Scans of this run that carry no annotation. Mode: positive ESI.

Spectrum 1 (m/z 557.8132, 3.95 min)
strong (>30%): 89.0568 133.0806 177.1060 347.2084 556.2582
medium (5-30%): 87.0409 124.0769 131.0660 134.0838 141.0124 144.0718 146.0891 155.0952 166.0845 188.0970 221.1300 271.1930 283.1631 329.1984 331.2140 348.2106 383.1630
weak (<5%): 102.0651 103.0361 178.1087 199.1205 210.1070 239.1405 265.1534 311.1891 313.2031 401.1729

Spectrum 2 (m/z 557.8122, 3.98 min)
strong (>30%): 89.0567 133.0807 177.1061 347.2100
medium (5-30%): 80.0523 87.0428 102.0649 103.0349 124.0783 134.0812 141.0140 144.0713 149.1262 166.0864 178.1082 188.0958 221.1300 271.1943 283.1620 301.1486 311.1903 313.2054 329.1988 331.2151 348.2108 383.1575 401.1693 495.1348 556.2554

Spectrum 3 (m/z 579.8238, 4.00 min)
strong (>30%): 89.0570 133.0802 144.0716 177.1057 578.2696
medium (5-30%): 87.0406 90.0596 102.0632 124.0770 131.0644 134.0829 155.0941 166.0838 178.1073 188.0960 210.1088 221.1308 265.1585 337.0935 567.2826
weak (<5%): 80.0524 146.0888 175.0876 309.1784

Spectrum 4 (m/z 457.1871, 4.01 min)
strong (>30%): 281.1614
medium (5-30%): 279.1453 279.1812 282.1656 318.0950 457.1861
weak (<5%): 149.0538 165.0838 299.1630 348.1005 368.8675

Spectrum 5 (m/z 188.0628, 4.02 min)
strong (>30%): 128.0443 146.0543
medium (5-30%): 84.9571 98.9830 129.0435
weak (<5%): 102.9657 147.0548 188.0632

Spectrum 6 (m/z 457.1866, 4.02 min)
strong (>30%): 281.1609
medium (5-30%): 282.1634 318.0943 457.1849
weak (<5%): 165.0862 279.1452 279.1837 299.1596 301.1466 352.1354

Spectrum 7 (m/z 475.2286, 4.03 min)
strong (>30%): 253.1339 297.1255 315.1348 475.2276
medium (5-30%): 85.0257 122.0212 123.1130 130.0809 144.0956 151.1060 164.0327 167.0327 169.1153 175.0322 185.0394 203.0512 204.0972 205.0665 223.0743 254.1336 256.1471 279.1163 281.1314 287.1056 298.1308 303.1412 314.2238 316.1394 330.0902 333.1449 334.1492 348.0974 473.1506
weak (<5%): 296.1158 298.1892 313.2118

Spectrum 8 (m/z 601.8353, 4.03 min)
strong (>30%): 89.0568 133.0807 144.0714 177.1051 600.2820
medium (5-30%): 87.0424 102.0638 124.0770 134.0834 155.0917 166.0833 175.0894 178.1082 188.0942 199.1182 210.1087 221.1294 265.1552 283.1631 295.1953 301.2042 313.2021 331.2172 347.2104
weak (<5%): 73.0280 80.0529 146.0885

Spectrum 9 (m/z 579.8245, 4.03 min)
strong (>30%): 89.0565 133.0797 177.1042
medium (5-30%): 80.0529 103.0363 144.0710 166.0856 255.2019 337.0899 433.1795 578.2647

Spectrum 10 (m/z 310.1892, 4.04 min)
strong (>30%): 85.0256
medium (5-30%): 98.9713 107.0446 121.0976 123.1106 131.0799 144.0963 149.0910 310.1887
weak (<5%): 79.0469 93.0670 95.0467 105.0658 107.0798 116.9826 119.0768 137.0883 144.9774 147.0731 157.0434 159.0737 165.0836 190.9842 245.0939 251.1158 253.1317 258.9260

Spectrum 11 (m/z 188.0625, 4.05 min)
strong (>30%): 128.0442 146.0543
medium (5-30%): 84.9565 129.0415
weak (<5%): 98.9832 102.9677 116.9914 147.0591

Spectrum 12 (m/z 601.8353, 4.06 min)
strong (>30%): 89.0561 133.0808 144.0715 177.1046 329.1996 347.2072 600.2835
medium (5-30%): 87.0412 102.0644 103.0346 124.0765 131.0643 134.0851 146.0877 166.0833 175.0897 178.1119 188.0993 199.1144 218.0948 221.1302 259.0869 271.1949 295.1960 299.1871 301.2026 311.1908 313.2012 330.2007 331.2109 337.0883 348.2083 365.2166 599.5238

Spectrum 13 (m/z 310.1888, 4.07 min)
strong (>30%): 85.0255
medium (5-30%): 79.0519 86.0295 93.0668 107.0459 121.0975 144.0964 149.0895 251.1174 310.1886
weak (<5%): 84.0779 91.0527 95.0828 98.9709 105.0662 108.0388 123.1137 131.0818 137.0915 157.0999 165.0883 167.0995 190.9832 253.1351 286.9172

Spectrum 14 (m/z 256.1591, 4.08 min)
strong (>30%): 167.0785
medium (5-30%): 152.0558 165.0629 166.0714 168.0814 234.9417 252.9459
weak (<5%): 81.0675 98.9724 116.9848 135.0013 181.0451 216.9303

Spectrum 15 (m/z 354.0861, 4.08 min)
strong (>30%): 189.0476 274.1321
medium (5-30%): 86.0938 123.0388 133.0575 143.0445 147.0382 152.1015 161.0519 171.0379 188.0362 190.0508 273.1269 275.1359 354.0871
weak (<5%): 98.9716 112.0711 115.0497 137.0767 144.0524 160.0432 193.1181 269.0000 270.0082 283.0807

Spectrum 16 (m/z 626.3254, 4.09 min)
strong (>30%): 626.3257
medium (5-30%): 89.0569 103.0337 133.0803 144.0713 166.0837 177.1048 623.3106
weak (<5%): 87.0402 117.0872 131.0616 134.0833 147.0564 178.1084 188.0949 210.1089 221.1302 283.1587 409.1730 435.1969 451.1938 465.2267 479.1727 480.1724 491.1766 507.1636 597.1936 622.7906 623.0078 623.8152 624.0106 624.3217 624.8202

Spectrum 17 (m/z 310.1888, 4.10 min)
strong (>30%): 85.0260
medium (5-30%): 79.0519 86.0294 93.0685 107.0439 121.0965 144.0967 149.0899 310.1898
weak (<5%): 81.0674 91.0473 98.9708 105.0657 107.0816 123.1122 129.0718 131.0801 201.0467 251.1163

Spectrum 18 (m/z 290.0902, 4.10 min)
strong (>30%): 115.0497 143.0429 201.0464
medium (5-30%): 159.0381 171.0373 173.0506 202.0490
weak (<5%): 116.0536 144.0466 172.0405

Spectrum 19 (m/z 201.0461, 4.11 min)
strong (>30%): 115.0496
medium (5-30%): 84.9571 89.0370 114.1231 116.0522 143.0449 158.9629 159.0377 171.0410 173.9946 174.9792 176.9735 198.9857 201.0462
weak (<5%): 106.9873 116.9730 131.0819 132.9662 155.0327 194.9812

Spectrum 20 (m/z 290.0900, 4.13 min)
strong (>30%): 115.0493 143.0436 171.0368 201.0461
medium (5-30%): 159.0390 173.0513 202.0485
weak (<5%): 85.0263 116.0522 135.0374 144.0466 172.0405

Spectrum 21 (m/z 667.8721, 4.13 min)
strong (>30%): 89.0570 133.0801 177.1044 666.3161
medium (5-30%): 80.0516 102.0645 124.0766 131.0641 134.0845 144.0709 155.0931 166.0846 175.0895 178.1077 188.0956 210.1064 221.1286 265.1531 283.1616
weak (<5%): 117.0877 146.0880 199.1149 222.1320 232.1225 569.2938 613.3023 657.3409 664.3198

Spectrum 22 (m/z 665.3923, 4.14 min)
strong (>30%): 89.0564 133.0801 144.0709 177.1046
medium (5-30%): 102.0641 124.0760 131.0649 134.0853 146.0891 155.0940 166.0839 175.0868 188.0944 201.0448 221.1301 309.1782 663.3085 663.8062
weak (<5%): 80.0520 87.0407 111.0689 168.0986 199.0932 199.1128 210.1065 223.1134 239.1427 265.1525 283.1601 287.1344 491.3152 662.3164

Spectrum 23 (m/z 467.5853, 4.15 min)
strong (>30%): 89.0575 133.0804 177.1040
medium (5-30%): 102.0626 126.0382 131.0641 144.0712 161.0572 166.0834 196.0765 203.0627 207.0474 221.1312 232.9991 250.9261 251.0033 251.0694 253.1887 277.0874 289.1629 369.1064

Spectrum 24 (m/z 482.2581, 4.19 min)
strong (>30%): 89.0567 133.0801 144.0701 177.1045
medium (5-30%): 102.0630 124.0757 152.0526 161.0575 166.0830 174.0666 188.0939 196.0767 201.0464 202.0504 207.0452 221.1295 251.0697 437.2190

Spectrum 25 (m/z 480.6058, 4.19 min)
strong (>30%): 89.0566 133.0800 177.1033 201.0460
medium (5-30%): 73.0269 102.0628 131.0602 137.0552 144.0706 166.0821 174.0648 188.0956 207.0459 218.0867 221.1315 277.0862 302.1621

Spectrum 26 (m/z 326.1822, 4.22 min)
strong (>30%): 85.0253 165.0840 183.0933
medium (5-30%): 144.0935 166.0877 184.0957 267.1099 326.1818
weak (<5%): 86.0281 268.1129

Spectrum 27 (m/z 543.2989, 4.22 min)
strong (>30%): 167.0781
medium (5-30%): 88.0725 168.0817 183.0726 272.1527
weak (<5%): 155.0786 273.1559

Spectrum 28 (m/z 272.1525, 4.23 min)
strong (>30%): 167.0781
medium (5-30%): 152.0553 165.0625 166.0690 168.0814
weak (<5%): 155.0785

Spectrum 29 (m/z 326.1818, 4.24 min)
strong (>30%): 85.0256 165.0840 183.0937
medium (5-30%): 144.0950 166.0875 184.0973 267.1120 326.1818
weak (<5%): 98.9826 142.0551 162.9963 260.9816 268.1139

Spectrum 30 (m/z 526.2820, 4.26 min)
strong (>30%): 89.0569 133.0803 144.0712 166.0836 177.1047
medium (5-30%): 73.0263 87.0400 102.0636 124.0741 137.0568 162.1052 188.0958 197.0706 207.0443 210.1079 221.1287 277.0819 283.1602 313.2039 331.2107 481.2403

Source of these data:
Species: Homo sapiens
Acquired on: impact
Preparation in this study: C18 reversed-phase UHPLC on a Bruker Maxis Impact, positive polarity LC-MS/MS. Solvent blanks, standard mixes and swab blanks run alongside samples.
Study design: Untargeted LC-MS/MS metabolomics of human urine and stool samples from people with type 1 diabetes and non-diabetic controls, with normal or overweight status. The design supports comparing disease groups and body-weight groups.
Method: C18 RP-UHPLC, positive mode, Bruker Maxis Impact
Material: Urine
Clinical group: type 1 diabetes
Project: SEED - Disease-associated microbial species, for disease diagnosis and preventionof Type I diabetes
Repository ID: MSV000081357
